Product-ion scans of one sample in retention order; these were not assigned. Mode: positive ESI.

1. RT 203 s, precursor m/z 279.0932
Major	87.1140 148.9660 195.0110 201.0600 218.9690 223.0610 251.0890
Minor	57.0220 58.9090 81.0850 95.1060 131.0160 171.0680 233.0710 237.7641 238.2820 260.8170

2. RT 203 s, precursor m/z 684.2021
Major	221.0700 224.9590 299.0780 355.0180 358.9671 428.7940 429.1111
Minor	125.1591 135.1410 227.8910 284.9410 297.0430 340.9261 427.0830 429.4140 580.7490 684.1960

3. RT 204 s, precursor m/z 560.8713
Major	288.8321
Minor	90.9760 100.1130 220.8850 221.2270 227.0660 242.8040 285.0570 287.8220 288.3170 289.1600 316.6610 356.8510 357.1591 358.6820 374.2460 446.3390 446.7531 447.4490 473.7071 479.1280

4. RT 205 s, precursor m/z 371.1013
Major	73.0200 91.1280 101.0510 111.0111 129.0471 147.0311 284.9770 354.9190
Minor	71.0510 83.0770 88.8750 98.9310 122.1310 146.0090 149.0831 167.0170 226.9720 235.1410 241.0110 259.2040 269.1410 287.2320 291.9730 326.1430 342.8730 354.2220 355.2680 355.7330

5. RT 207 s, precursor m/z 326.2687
Major	85.1190 99.0591 122.9590 124.8550 133.0890 166.9280 169.0010 176.8710 181.1370 267.3260 282.1031
Minor	154.9320

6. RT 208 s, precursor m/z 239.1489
Major	89.0540 133.1310 239.1471
Minor	58.9620 82.8840 107.0650 111.0470 119.0630 132.0150 151.0980 180.9280 193.0800

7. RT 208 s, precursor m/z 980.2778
Major	149.0411 221.0220 281.0340 299.0960 355.0330 358.9620 428.9910 730.2860
Minor	105.0720 176.9190 224.9500 238.9670 251.0730 285.0260 325.1870 341.1280 344.7870 434.3430 458.8370 503.3210 628.5200 639.8490 748.0180 804.4030 819.1620 887.4470 962.3770 972.8030

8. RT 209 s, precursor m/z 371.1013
Major	73.0711 91.0450 111.0331 129.0961 147.0250 285.0270 354.3880 355.0690
Minor	71.0520 82.9621 116.0390 148.8130 167.0080 188.9581 190.0070 191.0010 247.1730 259.2921 266.8090 269.0141 280.9720 287.1591 299.0380 303.0550 308.2800 355.7391

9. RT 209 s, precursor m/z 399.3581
Major	233.2451 271.1350 383.0560
Minor	74.1050 85.0870 89.0671 120.9401 126.8590 133.0100 147.1300 165.1630 179.1380 205.1750 242.8150 257.8750 269.9711 274.2690 277.3420 303.1950 354.3631 365.3830

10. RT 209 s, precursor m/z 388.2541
Major	129.1350 133.0050 147.0040
Minor	70.9630 89.0430 100.9990 110.9780 177.1950 223.0020 241.2420 259.0440 328.6790 335.0231 342.0430 371.0650

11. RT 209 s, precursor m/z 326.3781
Major	183.0731 186.1711 250.9920 280.1560 309.1700
Minor	130.1400 177.1210 187.0651 190.8950 191.2310 214.8850 240.0281 243.0570 244.8851 263.0170 268.1810 281.1440 282.0410 282.7310 283.3240 284.1330 289.8840 291.1270 298.2130 305.7820 308.1970 309.8710 324.8620

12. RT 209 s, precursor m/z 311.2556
Major	183.0621
Minor	59.0390 88.9390 95.0050 121.0990 133.0680 149.9040 151.8770 226.8990 239.8950 240.8340 294.2610

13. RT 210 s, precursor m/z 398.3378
Major	111.0020 354.1840
Minor	248.7310 255.1990 263.0380 272.7330 282.2080 304.0820 312.8800 339.2660 344.4000 381.1381 382.2820

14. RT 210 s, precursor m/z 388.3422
Major	111.1291 129.0261 133.0871 146.9510 371.3000
Minor	71.0371 89.0730 171.9170 177.0230 196.9160 220.7860 225.2490 259.2330 319.9370 331.1770 342.8920 352.7820 371.8110

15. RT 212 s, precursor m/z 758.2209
Major	281.0821 429.2440 503.1740
Minor	248.9710 265.1000 266.9211 275.2370 324.9991 326.9410 340.9350 341.3150 344.7470 355.1450 358.9820 415.0910 420.7580 499.0621 503.8031 551.2730 605.3210 621.9421 639.5020 690.0291 690.3740 690.7540 711.9200 740.7000 741.8030

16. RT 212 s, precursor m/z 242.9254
Major	106.9901
Minor	121.0380 126.9100 143.0140 151.0271 155.0490 156.0290 157.0370 161.0580 183.1130 189.0800 201.2520 226.0911

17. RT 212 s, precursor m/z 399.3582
Major	165.0000 271.2110 383.3700
Minor	89.0631 116.9840 121.0860 132.8221 158.8861 182.9201 209.1520 235.8750 277.2010 309.2030 320.9880 354.7000 372.7050

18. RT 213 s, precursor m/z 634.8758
Major	158.9641 226.8640
Minor	90.8601 163.0921 209.0410 222.9660 225.0770 227.2140 254.9950 295.0520 362.7591 429.2540 430.7470 431.9440 494.4780 511.5980 520.9970 617.5520

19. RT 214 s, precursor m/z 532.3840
Major	133.1150 176.9960 216.8660 277.1470 328.8461 403.2320 499.2650 515.0891 515.4750 516.6800
Minor	162.8830 227.9770 260.0460 368.0040 397.1370 427.9720 464.9770

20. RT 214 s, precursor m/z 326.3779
Major	85.0690 183.0741 285.0140
Minor	70.9070 108.9120 122.8500 135.0610 191.0550 250.7500 252.2060 267.2070 281.0941

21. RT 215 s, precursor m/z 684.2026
Major	299.0450 354.9701 358.8980 429.1481
Minor	133.0130 165.1490 207.2110 243.2460 280.1130 295.0201 341.9290 364.7430 401.0060 591.4320

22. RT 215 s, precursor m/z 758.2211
Major	281.0700 341.0480 429.1310 503.1580
Minor	220.9120 248.8791 264.8400 266.8651 298.8070 316.3130 324.9321 326.9940 354.9361 415.0760 485.9590 553.6221 564.7760 620.8251 621.8951 672.7500 685.5020 689.7000 690.7620 711.6241 712.6950 740.1570 740.4971 741.5530

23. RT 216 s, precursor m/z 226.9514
Major	90.9031
Minor	85.0380 93.1100 125.9990 144.0201 144.8780 158.9030 162.8140 167.0250 172.1280 204.0140

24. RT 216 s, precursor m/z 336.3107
Major	151.0070
Minor	71.1020 89.0850 96.9580 101.0880 111.0100 131.1440 137.0050 139.0600 182.8190 188.9650 226.0981 301.1860 318.8741 319.3660 320.2640

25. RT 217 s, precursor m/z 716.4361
Major	648.7850 699.4580
Minor	221.9800 251.0181 355.0890 357.3180 373.0990 444.8360 445.4380 496.9090 533.5450 565.4230 567.1390 575.3760 580.7841 581.1770 595.2451 595.8060 596.3181 596.9480 602.8181 650.6780 670.8660 672.8591 680.4130 688.8980 698.7881 700.4550

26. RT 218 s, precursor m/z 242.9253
Major	56.9770 106.9930 177.9060 183.1111 215.1540 226.1300
Minor	114.0100 130.0180 130.8650 137.8700 139.0060 155.0320 175.0660 179.0770 225.1200 227.9080

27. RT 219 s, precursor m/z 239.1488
Major	88.9911 133.0020 197.0301
Minor	58.9390 90.9590 95.0381 102.9811 121.0090 148.8810 161.0500 177.0720 221.9370

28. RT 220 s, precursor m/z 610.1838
Major	355.0511
Minor	86.9300 88.9051 221.0530 224.1270 255.0630 273.2570 281.1020 284.9870 299.3611 311.3390 321.0290 355.7230 372.7550 401.2390 406.6631 489.2770 515.1230 524.6800 564.4210

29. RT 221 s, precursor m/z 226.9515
Major	91.0130
Minor	57.0540 85.0040 107.0271 120.9330 122.9860 125.9911 141.0230 143.9160 158.8441 162.9850 167.0730 190.9491 192.0911 209.2561

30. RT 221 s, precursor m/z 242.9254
Major	107.0790
Minor	72.9771 84.0100 95.0110 121.0670 171.8670 177.9270 183.0311 215.1100 220.0590 225.9970

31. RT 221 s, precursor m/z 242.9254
Major	106.8941 174.8931
Minor	127.0480 145.0070 155.0780 181.2191 183.0030 183.8990 196.8010 198.0780 199.0951 200.9990 202.1400 207.9410 210.1220 214.1140 224.1181 225.1680 226.1440 227.1080 233.7511

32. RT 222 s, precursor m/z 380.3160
Major	195.2070 380.3110
Minor	87.0461 97.0360 98.0381 108.0120 109.0311 116.1190 133.0701 138.9320 159.8430 166.2070 201.1350 296.7840 320.3780 338.8300 345.2880 362.1470 363.4360

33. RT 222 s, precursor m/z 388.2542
Major	89.0570 110.9100 129.0240 146.9450 371.1210
Minor	71.0210 87.0291 133.0470 140.1600 147.9190 159.0930 164.9910 177.1320 259.1910 283.2350 325.1310 346.9880 371.4250

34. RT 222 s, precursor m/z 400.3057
Major	271.1690 332.9560 383.4310
Minor	80.9880 93.0971 120.9690 128.8850 132.9910 165.0030 177.0470 221.8710 226.0460 283.2290 297.3591 306.8281 312.8820 316.7270 340.1060 364.2750 383.0030

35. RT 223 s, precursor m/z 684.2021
Major	341.0180 355.0820 429.0901
Minor	242.9740 266.9481 280.8651 324.9050 339.2620 359.2410 412.9680 414.6620 429.9210 475.0540 489.3170 490.7370 548.8100 562.9970 569.3370 571.2181 600.9100 615.8730 616.6580 617.0090 623.3800 637.7000 641.9650 666.0180 667.5130

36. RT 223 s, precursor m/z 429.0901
Major	72.9670 149.0360 325.1040 341.2160
Minor	90.9330 280.9051 359.9660

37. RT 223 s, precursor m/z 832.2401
Major	355.1360
Minor	249.0040 255.1320 266.9820 280.9980 291.2901 299.1350 324.9351 340.9770 354.6801 441.4440 449.5270 454.3010 471.2410 503.4260 558.8521 592.4900 675.4410 695.8220 696.5310 730.5240 742.7810 763.6990 764.7620 784.5621 785.7491 808.7950 815.3090

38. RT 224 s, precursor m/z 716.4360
Major	648.8121 699.5190
Minor	250.9980 265.1190 293.1051 359.0901 375.3180 417.1300 463.1110 487.3370 489.4210 503.3380 549.5310 551.2980 567.5530 580.8660 581.4850 593.3150 595.3150 644.1740 647.3580 648.4110 655.4120 670.0880 670.8610 671.4100 681.4560 699.1041

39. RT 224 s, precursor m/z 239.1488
Major	89.0740 133.1191 221.1190
Minor	74.0500 130.1681 146.9970 150.9750 163.0221 169.2110 176.9480 179.2020 182.9491 194.8980 209.9400

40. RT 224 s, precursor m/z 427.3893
Major	324.3590
Minor	101.0110 206.8600 228.2211 244.8140 269.1870 284.9610 324.7771

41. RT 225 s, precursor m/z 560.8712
Major	220.8900 288.9940 356.8420
Minor	88.9490 115.0740 221.2001 226.8790 288.1730 333.0331 357.9790 360.1340 418.9730 425.5220 463.2600 501.0981

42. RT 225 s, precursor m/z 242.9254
Major	106.9270 183.0251 201.9260
Minor	94.8830 154.9761 155.9640 159.0340 159.8680 165.0140 174.9270 192.0690 198.1021 207.8870 225.0750 226.0811

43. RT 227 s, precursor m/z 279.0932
Major	149.0171 195.1541 219.0640 223.1120 251.1730 261.2271
Minor	59.0010 80.8810 107.9810 123.1620 170.8880 200.7980 237.1210

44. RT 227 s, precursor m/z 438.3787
Major	239.0441
Minor	89.0011 133.0120 158.8560 174.8550 181.0080 227.0240 239.7390 274.7561 288.9720 354.2310 397.0331

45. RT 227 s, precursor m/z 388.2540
Major	89.0450 101.0450 110.9690 129.0000 133.0901 147.0711 177.0880 371.2710
Minor	70.9710 167.9270 259.1400 278.9070 285.1631 311.0550

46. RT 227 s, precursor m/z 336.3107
Major	89.1090 151.1000
Minor	140.1690 153.9460 164.9150 181.2310 192.7950 217.1340 226.1350 231.2400 254.9350 299.7690 319.1991

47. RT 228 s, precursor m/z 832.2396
Major	355.0700
Minor	264.8740 266.9221 281.0770 319.7360 347.1910 395.0400 413.9730 414.8880 415.3770 423.7750 428.9560 429.7211 493.2680 503.1920 559.3450 573.2430 602.2050 665.0270 695.9150 696.7970 737.4580 763.7540 764.3381 785.6240 785.9400 809.5970 815.5510

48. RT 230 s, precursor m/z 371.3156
Major	101.0290 110.9830 129.0360 147.0050
Minor	71.0801 83.0430 90.9551 99.1010 133.1520 193.0191 235.8121 241.0711 259.1700 282.8420 283.2240 284.9070 327.2020 355.1310

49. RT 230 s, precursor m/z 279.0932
Major	148.9460 195.0621 201.0510 219.0300 223.0440 250.8531
Minor	56.9640 87.0020 90.9910 165.0231 177.7970 210.9420 260.9490

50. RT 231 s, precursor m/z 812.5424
Major	778.5610 794.6020
Minor	392.1760 498.5750 517.7910 525.0120 540.7480 541.2080 603.8460 608.8690 616.8590 672.5240 676.7460 677.2350 685.2090 686.9090 691.1830 744.0701 744.4481 744.7670 745.0930 752.2211 766.6190 768.1810 776.6520 780.3380 793.8690 796.1661

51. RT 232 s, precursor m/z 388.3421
Major	111.0371 129.1070 133.1241 146.9731 371.1030
Minor	71.0310 85.0361 89.0430 184.9530 227.0770 241.1370 282.9470 304.9410 320.0070 321.1300 328.8030 352.3530

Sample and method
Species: Komagataella phaffii
Acquired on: Orbitrap ID-X
Method: reverse phase, positive mode, MSn (MS3) on Orbitrap ID-X
Material: yeast cells
Data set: Komagataella phaffii lipids RP IDX
